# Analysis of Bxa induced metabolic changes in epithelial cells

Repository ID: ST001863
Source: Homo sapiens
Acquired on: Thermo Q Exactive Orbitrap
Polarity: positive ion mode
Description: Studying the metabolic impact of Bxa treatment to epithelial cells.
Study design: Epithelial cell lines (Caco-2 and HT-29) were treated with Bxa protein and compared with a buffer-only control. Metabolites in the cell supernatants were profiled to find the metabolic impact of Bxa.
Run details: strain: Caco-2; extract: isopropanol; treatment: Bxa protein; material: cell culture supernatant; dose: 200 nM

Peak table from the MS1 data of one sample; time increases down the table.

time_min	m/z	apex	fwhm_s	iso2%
0.86	482.406	1.3e5	66	-
0.86	132.102	8.7e4	6	-
0.87	171.149	8.8e4	3	-
0.87	647.459	2.2e4	30	-
0.88	163.133	1.3e5	17	-
0.88	158.027	8.0e4	19	-
0.88	124.087	6.9e4	14	-
0.90	615.223	1.9e4	3	-
0.91	514.378	2.6e4	6	-
0.91	294.952	1.3e5	23	-
0.92	393.334	5.6e4	5	-
0.92	371.352	7.8e4	5	-
0.92	566.303	6.7e4	5	-
0.92	269.035	6.7e4	7	-
0.92	540.447	4.9e4	62	-
0.92	388.379	4.2e4	4	-
0.92	491.302	3.6e4	4	-
0.93	268.015	4.5e4	8	-
0.94	389.363	2.8e4	4	-
0.94	262.960	2.1e4	6	-
0.94	458.315	1.9e4	5	-
0.94	297.049	1.9e4	7	-
0.94	567.307	1.8e4	5	-
0.95	522.951	2.2e4	5	-
0.95	232.986	1.9e4	4	-
0.96	251.991	3.8e4	8	-
0.96	223.977	3.3e4	7	-
0.96	473.958	5.5e4	6	-
0.97	338.056	2.0e4	6	-
0.99	337.053	8.5e4	7	-
0.99	266.983	4.1e4	7	-
1.01	376.143	2.2e4	6	-
1.02	369.079	2.1e4	6	-
1.04	491.292	5.4e4	9	-
1.05	495.992	4.9e4	7	-
1.05	377.046	3.7e4	7	-
1.05	289.049	2.4e4	7	-
1.05	362.218	1.9e4	60	-
1.05	266.033	1.7e4	6	-
1.07	351.939	2.1e4	6	-
1.10	584.474	3.3e4	62	-
1.10	417.038	6.9e4	9	-
1.11	318.191	2.3e4	48	-
1.11	163.133	1.1e5	8	-
1.14	519.016	4.0e4	4	-
1.15	473.958	4.2e4	6	-
1.15	266.001	6.9e4	5	-
1.16	262.986	2.4e4	5	-
1.16	267.019	1.5e5	4	-
1.16	286.061	9.6e4	5	-
1.16	237.993	6.9e4	5	-
1.16	279.019	2.7e4	6	-
1.16	308.046	2.0e4	4	-
1.16	282.030	1.8e4	6	-
1.16	242.001	1.8e4	6	-
1.16	338.093	1.7e4	5	-
1.17	487.974	7.5e4	4	-
1.17	286.986	3.5e4	5	-
1.18	223.977	1.6e5	5	-
1.18	349.865	3.1e4	5	-
1.19	347.867	3.3e4	5	-
1.22	380.337	2.2e4	61	-
1.23	615.488	2.2e4	65	-
1.23	385.179	2.1e4	5	-
1.25	371.163	2.6e4	9	-
1.25	163.133	1.2e5	3	-
1.25	171.149	8.9e4	22	-
1.25	244.191	5.4e4	46	-
1.25	169.086	2.6e4	45	-
1.25	214.180	1.7e4	50	-
1.26	166.097	3.4e4	56	-
1.27	226.180	5.7e4	42	-
1.27	571.461	3.0e4	62	-
1.27	527.435	3.6e4	62	-
1.27	300.202	2.2e4	62	-
1.28	171.149	8.7e4	7	-
1.29	576.535	2.1e4	7	-
1.29	424.364	6.1e4	62	-
1.29	556.442	5.6e4	65	-
1.29	239.149	3.4e4	63	-
1.29	81.045	2.5e4	61	-
1.30	100.076	7.4e4	58	-
1.30	357.147	3.1e4	8	-
1.30	260.165	1.7e4	19	-
1.31	658.510	4.0e4	62	-
1.31	452.395	3.6e4	63	-
1.31	438.379	1.0e5	63	-
1.31	288.290	8.4e4	64	-
1.31	512.416	6.1e4	65	-
1.31	394.353	3.7e4	61	-
1.31	483.409	3.5e4	63	-
1.31	299.070	2.8e4	6	-
1.32	158.027	7.9e4	13	-
1.32	614.484	5.7e4	64	-
1.32	600.469	4.2e4	62	-
1.32	235.133	3.7e4	61	-
1.32	126.895	1.9e4	11	-
1.33	116.071	5.8e4	43	-
1.33	195.123	3.8e4	62	-
1.33	209.154	2.6e4	53	-
1.33	628.500	2.4e4	18	-
1.33	526.432	1.1e5	62	-
1.33	158.118	3.1e4	53	-
1.33	644.495	2.9e4	64	-
1.33	302.269	1.9e4	34	-
1.33	124.897	1.7e4	10	-
1.34	570.458	8.8e4	63	-
1.34	200.972	3.9e4	49	-
1.35	702.537	2.2e4	64	-
1.35	688.521	1.8e4	62	-
1.36	250.178	3.6e4	12	-
1.36	316.321	3.5e4	64	-
1.37	223.988	8.1e4	55	-
1.37	124.087	7.5e4	44	-
1.37	399.123	2.0e4	2	-
1.38	203.081	1.3e5	23	-
1.41	794.724	3.6e4	4	-
1.41	796.739	2.8e4	4	-
1.41	792.708	1.9e4	3	-
1.41	557.446	1.8e4	52	-
1.41	782.724	1.7e4	4	-
1.42	171.149	7.6e4	2	-
1.44	714.619	6.2e4	4	-
1.44	666.619	5.2e4	3	-
1.44	668.634	2.1e4	4	-
1.44	688.603	2.0e4	3	-
1.45	690.619	1.8e5	3	7
1.45	475.298	2.6e4	3	-
1.45	758.222	1.6e5	3	47
1.45	492.324	3.7e4	3	-
1.45	520.355	1.8e4	3	-
1.46	776.233	3.3e4	3	54
1.46	722.609	1.7e4	4	-
1.47	73.717	7.9e4	3	-
1.47	736.543	3.0e4	3	15
1.47	647.459	1.4e5	4	14
1.47	75.609	7.6e4	3	-
1.47	528.499	5.2e4	4	-
1.47	702.214	3.9e4	3	50
1.47	75.720	3.7e4	3	-
1.47	706.497	2.2e4	4	-
1.48	73.717	7.6e4	3	-
1.48	511.473	5.1e4	4	-
1.48	73.718	5.0e4	1	-
1.48	685.436	3.7e4	4	14
1.48	497.457	3.5e4	4	-
1.48	73.828	3.5e4	3	-
1.48	514.483	3.0e4	3	-
1.48	75.721	2.4e4	3	-
1.48	73.829	2.3e4	3	-
1.49	75.609	7.7e4	4	-
1.49	72.703	7.1e4	1	-
1.49	247.169	3.6e4	2	-
1.49	628.195	4.4e4	3	33
1.50	623.386	1.8e4	3	-
1.50	72.815	7.2e4	2	-
1.51	70.812	3.8e4	5	-
1.51	554.176	3.4e4	2	27
1.51	538.145	1.8e4	4	32
1.51	680.348	4.2e4	4	-
1.51	371.102	2.7e4	3	19
1.52	72.704	1.5e5	5	-
1.52	72.815	7.7e4	4	-
1.52	72.815	5.4e4	4	-
1.53	668.348	2.0e4	6	-
1.53	413.267	1.9e4	5	-
1.53	409.184	2.0e4	5	-
1.53	463.131	1.9e4	3	-
1.54	393.207	3.2e4	4	-
1.54	473.318	2.1e4	4	-
1.55	659.288	1.2e5	7	8
1.55	377.229	5.9e4	4	9
1.55	429.373	5.1e4	5	-
1.55	431.095	2.2e4	3	-
1.55	204.087	1.9e4	5	-
1.55	652.187	1.8e4	4	-
1.55	515.135	1.5e5	4	9
1.55	532.162	8.5e4	4	-
1.56	788.288	8.4e4	4	16
1.56	420.332	6.9e4	4	-
1.56	584.253	4.2e4	4	-
1.56	403.233	2.9e4	4	-
1.56	537.192	2.5e4	3	-
1.56	660.338	1.7e4	4	-
1.56	560.193	1.7e4	4	-
1.57	462.210	4.3e4	4	-
1.57	353.121	3.1e4	4	-
1.57	405.264	1.7e4	7	-
1.57	422.290	1.7e4	5	-
1.57	172.115	5.6e4	5	-
1.57	127.112	2.5e4	4	-
1.58	668.256	1.6e5	4	9
1.58	512.286	1.2e5	4	-
1.58	389.269	1.1e5	4	-
1.58	395.207	6.6e4	7	-
1.58	337.144	6.5e4	4	-
1.58	345.257	1.9e4	4	-
1.58	489.211	1.5e5	3	5
1.58	534.270	4.4e4	3	-
1.58	556.255	4.0e4	4	-
1.58	360.181	2.5e4	4	-
1.58	205.086	2.0e4	5	-
1.59	531.408	1.7e5	4	6
1.59	343.154	8.3e4	4	-
1.59	511.194	5.3e4	3	-
1.59	467.228	5.2e4	4	-
1.59	542.207	4.8e4	4	-
1.59	740.277	2.4e4	4	-
1.59	553.390	1.8e4	3	-
1.59	163.075	1.3e5	4	-
1.59	528.223	4.2e4	4	-
1.59	562.323	4.0e4	4	-
1.59	513.289	4.0e4	4	-
1.59	596.234	3.8e4	3	-
1.59	546.234	3.0e4	4	-
1.59	353.139	2.5e4	4	-
1.60	321.167	1.3e5	3	10
1.60	429.262	4.1e4	4	-
1.60	422.186	2.4e4	4	-
1.60	445.259	2.4e4	4	-
1.60	311.295	1.9e4	4	-
1.60	339.290	1.9e4	5	-
1.61	504.281	1.4e5	3	-
1.61	424.306	4.9e4	4	-
1.61	452.338	3.8e4	5	-
1.61	405.160	2.2e4	4	-
1.61	606.292	2.2e4	3	-
1.61	277.216	2.1e4	5	-
1.61	295.227	6.3e4	7	-
1.61	269.248	4.3e4	4	-
1.61	583.216	4.0e4	3	-
1.61	167.034	3.4e4	5	-
1.61	474.234	3.1e4	4	-
1.61	576.302	2.6e4	4	-
1.61	650.281	2.2e4	3	-
1.61	739.233	1.8e4	3	-
1.62	734.277	1.2e5	4	10
1.62	518.260	8.6e4	4	-
1.62	402.213	8.5e4	4	-
1.62	428.998	4.2e4	3	-
1.62	514.192	3.5e4	4	-
1.62	425.145	2.5e4	4	-
1.62	686.266	5.2e4	3	-
1.62	386.210	4.3e4	7	-
1.62	281.102	2.1e4	6	-
1.62	355.285	1.9e4	4	-
1.63	502.265	1.7e5	6	-
1.63	531.130	4.7e4	4	-
1.63	297.243	4.4e4	6	-
1.63	562.286	3.0e4	5	-
1.63	600.245	2.0e4	3	-
1.63	293.211	1.9e4	9	-
1.63	309.206	1.9e4	9	-
1.64	338.212	6.1e4	3	-
1.64	378.213	4.7e4	12	-
1.64	597.218	3.2e4	3	-
1.64	492.223	3.1e4	3	-
1.64	116.053	2.8e4	7	-
1.64	542.224	2.6e4	3	-
1.64	315.196	2.5e4	4	-
1.64	301.216	2.1e4	5	-
1.64	548.157	2.0e4	3	-
1.64	642.276	2.0e4	3	-
1.64	279.232	1.8e4	5	-
1.64	485.239	1.7e4	5	-
1.64	452.228	1.0e5	4	-
1.64	270.279	5.7e4	3	-
1.64	346.223	4.1e4	10	-
1.64	351.180	3.2e4	3	-
1.64	619.200	2.4e4	6	-
1.64	377.196	2.4e4	3	-
1.64	452.250	2.0e4	12	-
1.64	346.259	1.7e4	6	-
1.65	435.201	8.3e4	3	-
1.65	336.196	6.3e4	3	-
1.65	324.196	5.8e4	3	-
1.65	458.275	4.8e4	5	-
1.65	281.081	2.2e4	3	-
1.65	283.227	1.7e4	8	-
1.65	313.238	4.3e4	4	-
1.65	507.200	3.0e4	3	-
1.65	289.195	2.8e4	3	-
1.65	620.365	2.4e4	3	-
1.65	311.222	2.0e4	9	-
1.65	474.270	2.0e4	9	-
1.65	145.122	1.8e4	3	-
1.66	322.181	1.1e5	3	-
1.66	354.207	9.5e4	3	-
1.66	255.196	8.3e4	4	-
1.66	227.201	2.9e4	4	-
1.66	544.218	2.5e4	3	-
1.66	466.176	2.4e4	3	-
1.66	446.275	2.0e4	7	-
1.66	338.111	2.0e4	3	-
1.66	494.297	2.0e4	7	-
1.66	550.270	8.4e4	3	-
1.66	478.205	8.2e4	3	-
1.66	455.239	7.8e4	3	-
1.66	236.222	3.9e4	4	-
1.66	553.187	3.9e4	4	-
1.66	237.185	3.1e4	9	-
1.66	330.264	2.4e4	6	-
1.66	527.194	2.3e4	3	-
1.66	231.086	1.8e4	2	-
1.67	219.196	1.5e5	3	-
1.67	157.050	1.2e5	3	-
1.67	322.186	1.0e5	6	-
1.67	472.266	9.0e4	3	-
1.67	294.155	7.9e4	4	-
1.67	267.195	2.5e4	7	-
1.67	507.222	2.4e4	4	-
1.67	295.203	2.3e4	3	-
1.67	283.191	2.0e4	9	-
1.67	297.076	1.8e4	2	-
1.67	265.216	1.7e4	7	-
1.68	578.318	1.1e5	4	-
1.68	299.111	6.6e4	3	-
1.68	460.182	3.9e4	3	-
1.68	529.205	2.9e4	4	-
1.68	648.629	2.8e4	3	-
1.68	477.221	2.8e4	3	-
1.68	650.645	2.7e4	3	-
1.68	285.170	2.6e4	9	-
1.68	296.165	2.4e4	3	-
1.68	416.192	2.3e4	3	-
1.68	123.117	2.2e4	10	-
1.68	335.221	1.8e4	5	-
1.68	227.091	1.7e4	5	-
1.68	462.234	1.7e4	8	-
1.68	393.116	6.7e4	3	-
1.68	317.211	5.3e4	4	-
1.68	371.134	5.2e4	3	-
1.68	376.233	4.1e4	10	-
1.68	147.080	3.9e4	3	-
1.68	339.193	3.2e4	3	-
1.68	454.265	3.0e4	7	-
1.68	353.123	2.9e4	3	-
1.68	680.267	2.8e4	3	-
1.68	274.201	2.6e4	5	-
1.68	406.244	2.2e4	8	-
1.68	284.295	2.1e4	4	-
1.68	330.228	2.0e4	6	-
1.69	334.186	9.4e4	6	-
1.69	149.060	6.6e4	3	-
1.69	362.218	6.2e4	8	-
1.69	302.196	5.5e4	6	-
1.69	280.176	5.1e4	3	-
1.69	418.244	4.2e4	7	-
1.69	622.614	2.5e4	3	-
1.69	402.249	2.1e4	7	-
1.69	295.191	1.9e4	12	-
1.69	285.206	1.8e4	8	-
1.69	462.270	1.7e4	11	-
1.69	239.128	5.7e4	8	-
1.69	408.223	3.2e4	7	-
1.69	301.165	3.1e4	8	-
1.69	338.218	2.9e4	4	-
1.69	369.183	2.9e4	3	-
1.69	422.239	2.3e4	8	-
1.69	324.202	2.2e4	4	-
1.69	258.207	2.1e4	5	-
1.69	597.272	2.1e4	3	-
1.69	478.265	2.0e4	6	-
1.69	506.297	1.9e4	8	-
1.70	98.984	1.8e5	3	-
1.70	155.047	6.8e4	3	-
1.70	312.230	4.3e4	3	-
1.70	271.191	4.2e4	3	-
1.70	448.255	3.9e4	9	-
1.70	253.180	3.1e4	9	-
1.70	376.197	3.1e4	8	-
1.70	410.239	2.8e4	4	-
1.70	404.265	2.4e4	8	-
1.70	358.223	2.2e4	6	-
1.70	263.149	2.0e4	4	-
1.70	374.254	1.8e4	8	-
1.70	327.217	1.7e4	8	-
1.70	382.244	1.7e4	3	-
1.70	265.104	9.2e4	3	-
1.70	288.181	6.1e4	4	-
1.70	560.234	5.1e4	3	-
1.70	306.191	5.0e4	3	-
1.70	230.175	4.6e4	3	-
1.70	360.202	3.5e4	7	-
1.70	157.086	3.4e4	8	-
1.70	302.160	2.8e4	5	-
1.70	156.138	2.7e4	4	-
1.70	271.154	2.6e4	7	-
1.70	492.281	2.5e4	9	-
1.70	488.271	2.5e4	4	-
1.70	241.180	2.4e4	7	-
1.70	466.265	2.4e4	7	-
1.70	334.223	2.4e4	5	-
1.70	330.191	2.3e4	6	-
1.70	476.286	2.3e4	8	-
1.70	304.212	2.2e4	5	-
1.70	288.217	2.1e4	4	-
1.70	470.260	2.0e4	8	-
1.70	394.244	2.0e4	10	-
1.70	431.228	2.0e4	4	-
